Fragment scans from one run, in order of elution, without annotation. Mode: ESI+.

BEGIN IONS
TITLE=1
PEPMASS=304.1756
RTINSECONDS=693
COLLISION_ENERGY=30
293.2570 94
186.0137 84
150.1088 80
98.7780 75
95.2972 100
68.1313 79
END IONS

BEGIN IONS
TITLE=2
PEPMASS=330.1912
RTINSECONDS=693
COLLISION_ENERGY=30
285.4276 81
278.2943 80
201.3956 93
102.5776 93
89.2756 73
88.1124 100
63.2368 80
57.6192 95
END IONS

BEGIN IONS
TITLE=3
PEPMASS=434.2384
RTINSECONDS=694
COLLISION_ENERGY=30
364.0194 94
275.6373 87
250.9044 89
224.3825 81
199.4282 97
159.5648 76
142.2220 89
133.2541 85
102.3637 100
62.2678 91
END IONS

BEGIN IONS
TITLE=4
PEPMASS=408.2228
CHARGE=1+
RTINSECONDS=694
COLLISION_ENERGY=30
391.2307 100
351.7191 86
324.9049 80
139.9705 79
71.8998 75
END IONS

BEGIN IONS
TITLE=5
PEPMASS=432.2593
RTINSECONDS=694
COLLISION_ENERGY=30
246.1651 37
128.5993 31
88.1121 100
54.8086 39
END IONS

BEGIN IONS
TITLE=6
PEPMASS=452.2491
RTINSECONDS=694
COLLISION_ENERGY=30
239.1479 100
117.1341 81
79.6613 79
78.7699 83
END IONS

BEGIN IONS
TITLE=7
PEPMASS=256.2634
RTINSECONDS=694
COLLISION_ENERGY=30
256.2632 100
132.8779 23
77.0639 21
70.9016 22
50.9161 17
END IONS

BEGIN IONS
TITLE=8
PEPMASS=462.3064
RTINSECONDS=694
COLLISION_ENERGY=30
446.3142 96
387.8273 89
133.0587 88
88.1115 90
51.9178 100
END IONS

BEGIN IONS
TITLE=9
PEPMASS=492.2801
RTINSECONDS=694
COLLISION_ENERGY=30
414.3476 100
296.4029 87
284.8560 81
78.3863 84
72.7131 83
END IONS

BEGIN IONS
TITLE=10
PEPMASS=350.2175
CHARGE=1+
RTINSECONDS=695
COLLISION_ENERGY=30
204.0270 97
197.5092 82
93.7823 100
86.7243 76
78.2397 83
76.2962 79
74.1233 94
62.9540 84
55.8783 81
53.1942 87
50.7055 100
END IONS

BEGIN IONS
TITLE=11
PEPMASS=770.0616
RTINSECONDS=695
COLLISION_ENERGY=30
721.4767 4
710.4843 6
597.4883 6
586.4872 10
564.5070 5
490.3334 6
185.0756 4
184.0731 100
146.9814 28
86.0963 9
END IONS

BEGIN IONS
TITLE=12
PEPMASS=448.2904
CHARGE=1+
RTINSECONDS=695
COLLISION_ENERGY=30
198.9850 41
172.1530 46
124.1403 44
97.0648 45
88.1119 100
END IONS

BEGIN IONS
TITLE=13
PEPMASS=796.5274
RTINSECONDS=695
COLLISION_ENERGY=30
184.0733 100
86.0963 3
END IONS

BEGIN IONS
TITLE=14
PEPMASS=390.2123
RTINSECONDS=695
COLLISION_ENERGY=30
202.5165 17
149.0231 100
127.8500 18
82.5865 15
71.0857 16
70.1841 16
END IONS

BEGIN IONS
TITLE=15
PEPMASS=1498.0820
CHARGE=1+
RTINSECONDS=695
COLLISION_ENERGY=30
781.5646 7
780.5461 8
758.5764 11
701.2451 6
615.0041 6
598.4911 7
570.5918 6
359.0659 6
234.9279 5
184.0733 100
END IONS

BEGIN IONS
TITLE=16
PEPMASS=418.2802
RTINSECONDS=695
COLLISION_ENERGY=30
207.7472 75
108.3085 73
88.1119 100
87.0513 71
50.4449 66
END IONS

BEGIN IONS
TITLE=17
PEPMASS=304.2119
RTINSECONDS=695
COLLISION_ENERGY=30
301.0876 83
292.8935 75
234.8448 75
172.1364 100
167.0393 89
130.1624 78
125.8960 76
114.0255 83
113.0588 78
100.8494 85
82.9861 79
81.0133 75
76.8920 82
69.0345 80
60.0239 76
58.0530 80
56.0660 77
54.9097 76
END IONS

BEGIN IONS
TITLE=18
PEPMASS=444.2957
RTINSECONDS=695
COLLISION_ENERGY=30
218.3638 90
181.3864 87
63.6592 100
END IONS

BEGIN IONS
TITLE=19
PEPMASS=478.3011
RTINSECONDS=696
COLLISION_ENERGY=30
327.7939 77
230.2764 67
139.5240 73
88.1120 100
51.1118 74
END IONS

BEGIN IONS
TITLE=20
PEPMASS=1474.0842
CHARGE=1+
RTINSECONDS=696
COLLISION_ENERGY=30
758.5696 9
184.0732 100
END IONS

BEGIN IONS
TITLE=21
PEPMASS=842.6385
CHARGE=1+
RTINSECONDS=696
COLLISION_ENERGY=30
247.4716 8
184.0733 100
END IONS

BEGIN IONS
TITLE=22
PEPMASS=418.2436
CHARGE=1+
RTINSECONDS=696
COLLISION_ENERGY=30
293.8661 87
110.6038 87
104.8950 96
93.3476 90
55.9570 100
END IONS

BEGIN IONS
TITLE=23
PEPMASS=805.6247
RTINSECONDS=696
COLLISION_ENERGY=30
637.5277 24
623.5069 21
508.5943 9
353.3032 14
295.2122 7
239.8141 7
184.0733 100
170.0573 14
146.9820 24
86.0967 14
END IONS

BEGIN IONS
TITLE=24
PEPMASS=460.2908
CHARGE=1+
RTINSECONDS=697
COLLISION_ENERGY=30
395.5148 49
383.3145 68
159.0657 100
61.1340 41
57.0422 43
END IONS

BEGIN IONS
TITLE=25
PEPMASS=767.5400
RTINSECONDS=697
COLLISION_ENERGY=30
709.4686 34
626.5222 88
585.4869 54
184.0739 24
146.9818 100
107.8766 17
86.0964 27
END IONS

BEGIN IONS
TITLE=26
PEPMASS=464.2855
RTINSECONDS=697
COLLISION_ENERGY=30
343.4406 93
147.0157 82
130.4097 100
84.9152 98
61.6344 86
61.4647 95
54.3801 88
50.6271 97
END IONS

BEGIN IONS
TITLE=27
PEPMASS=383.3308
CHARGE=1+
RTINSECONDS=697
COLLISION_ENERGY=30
383.3289 100
293.2162 32
290.0160 28
232.3848 30
76.4228 27
63.2767 26
53.6796 28
END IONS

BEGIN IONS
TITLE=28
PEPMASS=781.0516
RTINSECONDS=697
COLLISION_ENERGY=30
722.4810 12
721.4778 27
598.4886 20
597.4849 48
576.5067 11
575.5032 26
453.2374 5
184.0732 4
146.9816 100
95.0852 4
86.0963 21
END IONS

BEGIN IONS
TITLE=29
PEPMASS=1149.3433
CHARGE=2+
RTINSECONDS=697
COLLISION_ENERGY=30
781.5593 14
780.5509 28
758.5630 16
722.4785 10
721.4813 18
575.5013 15
490.3287 16
184.0732 100
END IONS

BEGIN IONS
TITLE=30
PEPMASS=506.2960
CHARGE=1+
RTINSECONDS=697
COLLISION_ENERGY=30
102.7250 59
88.1122 100
54.7906 58
54.4916 57
END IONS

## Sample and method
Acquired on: Thermo Orbitrap ID-X Tribrid
This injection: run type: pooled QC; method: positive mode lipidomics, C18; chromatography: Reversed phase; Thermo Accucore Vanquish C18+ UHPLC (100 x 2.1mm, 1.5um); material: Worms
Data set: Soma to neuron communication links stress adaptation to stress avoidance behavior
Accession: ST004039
